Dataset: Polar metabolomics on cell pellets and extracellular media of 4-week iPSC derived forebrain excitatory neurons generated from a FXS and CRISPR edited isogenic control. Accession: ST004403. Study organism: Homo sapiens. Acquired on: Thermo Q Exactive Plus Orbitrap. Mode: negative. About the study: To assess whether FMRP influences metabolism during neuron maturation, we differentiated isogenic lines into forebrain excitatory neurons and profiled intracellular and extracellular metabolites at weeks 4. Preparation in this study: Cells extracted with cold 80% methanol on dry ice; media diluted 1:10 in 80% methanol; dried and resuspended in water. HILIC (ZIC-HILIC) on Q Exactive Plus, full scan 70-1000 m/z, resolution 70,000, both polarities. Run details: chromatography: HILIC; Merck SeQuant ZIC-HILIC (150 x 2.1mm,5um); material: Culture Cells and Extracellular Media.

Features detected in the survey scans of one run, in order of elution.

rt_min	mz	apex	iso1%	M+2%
2.43	174.041	2.3e5	-	-
2.43	244.084	2.2e5	-	-
2.43	197.083	2.2e5	-	-
2.43	253.085	2.2e5	-	-
2.43	212.057	2.2e5	-	-
2.43	214.109	2.2e5	-	-
2.43	207.088	2.2e5	-	-
2.43	96.044	2.1e5	-	-
2.43	168.041	2.1e5	-	-
2.43	282.111	2.1e5	-	-
2.43	192.077	2.0e5	-	-
2.43	267.100	2.0e5	-	-
2.43	240.100	2.0e5	-	-
2.43	188.082	1.9e5	-	-
2.43	106.048	1.9e5	-	-
2.43	278.116	1.9e5	-	-
2.43	215.068	1.9e5	-	-
2.43	126.019	1.8e5	-	-
2.43	253.121	1.8e5	-	-
2.43	249.089	1.8e5	-	-
2.43	246.100	1.8e5	-	-
2.43	195.067	1.7e5	-	-
2.43	206.068	1.7e5	-	-
2.43	222.078	1.6e5	-	-
2.43	194.057	1.6e5	-	-
2.43	215.057	1.6e5	-	-
2.43	241.121	1.6e5	-	-
2.43	273.111	1.5e5	-	-
2.43	257.080	1.5e5	-	-
2.43	127.014	1.5e5	-	-
2.43	189.089	1.5e5	-	-
2.43	234.100	1.5e5	-	-
2.43	226.084	1.5e5	-	-
2.43	296.127	1.5e5	-	-
2.43	268.096	1.4e5	-	-
2.43	229.073	1.4e5	-	-
2.43	256.095	1.4e5	-	-
2.43	239.069	1.3e5	-	-
2.43	245.116	1.3e5	-	-
2.43	245.079	1.3e5	-	-
2.43	192.089	1.3e5	-	-
2.43	238.074	1.3e5	-	-
2.43	256.084	1.2e5	-	-
2.43	242.068	1.2e5	-	-
2.43	280.096	1.2e5	-	-
2.43	285.111	1.2e5	-	-
2.43	254.116	1.2e5	-	-
2.43	276.101	1.1e5	-	-
2.43	126.055	1.1e5	-	-
2.43	233.104	1.1e5	-	-
2.43	256.121	1.0e5	-	-
2.43	279.100	1.0e5	-	-
2.43	224.057	1.0e5	-	-
2.43	250.085	1.0e5	-	-
2.43	236.094	9.9e4	-	-
2.43	235.074	9.8e4	-	-
2.43	283.131	9.7e4	-	-
2.43	71.012	9.5e4	-	-
2.43	305.127	9.4e4	-	-
2.43	260.116	9.4e4	-	-
2.43	228.100	9.2e4	-	-
2.43	233.068	9.2e4	-	-
2.43	261.111	8.6e4	-	-
2.43	260.079	8.5e4	-	-
2.43	266.080	8.5e4	-	-
2.43	283.095	8.3e4	-	-
2.43	482.070	8.3e4	-	-
2.43	221.068	8.2e4	-	-
2.43	293.127	8.1e4	-	-
2.43	271.132	7.9e4	-	-
2.45	94.003	7.2e5	-	-
2.45	171.102	2.2e5	-	-
2.45	106.036	1.6e5	-	-
2.45	285.127	1.3e5	21	70
2.47	157.086	1.9e5	-	-
2.47	242.566	1.6e5	-	-
2.47	102.055	1.2e5	-	-
2.47	300.182	1.0e5	-	-
2.47	447.130	9.9e4	-	-
2.48	486.140	2.1e5	20	-
2.50	162.893	4.0e5	-	-
2.50	91.039	1.7e5	-	-
2.50	100.984	1.3e5	-	-
2.50	227.069	1.3e5	-	-
2.50	135.970	1.2e5	-	-
2.50	270.111	1.1e5	-	-
2.50	122.966	8.9e4	-	-
2.50	80.010	8.4e4	-	-
2.50	215.010	8.0e4	-	-
2.52	80.964	5.8e5	-	-
2.52	120.900	3.3e5	-	-
2.52	162.959	1.8e5	-	-
2.52	154.947	1.2e5	-	-
2.52	206.046	9.6e4	-	-
2.55	160.896	4.2e5	-	-
2.55	163.070	9.6e4	-	-
2.55	158.081	9.4e4	-	-
2.55	182.056	9.4e4	-	-
2.55	179.093	7.6e4	-	-
2.57	117.020	3.4e5	-	-
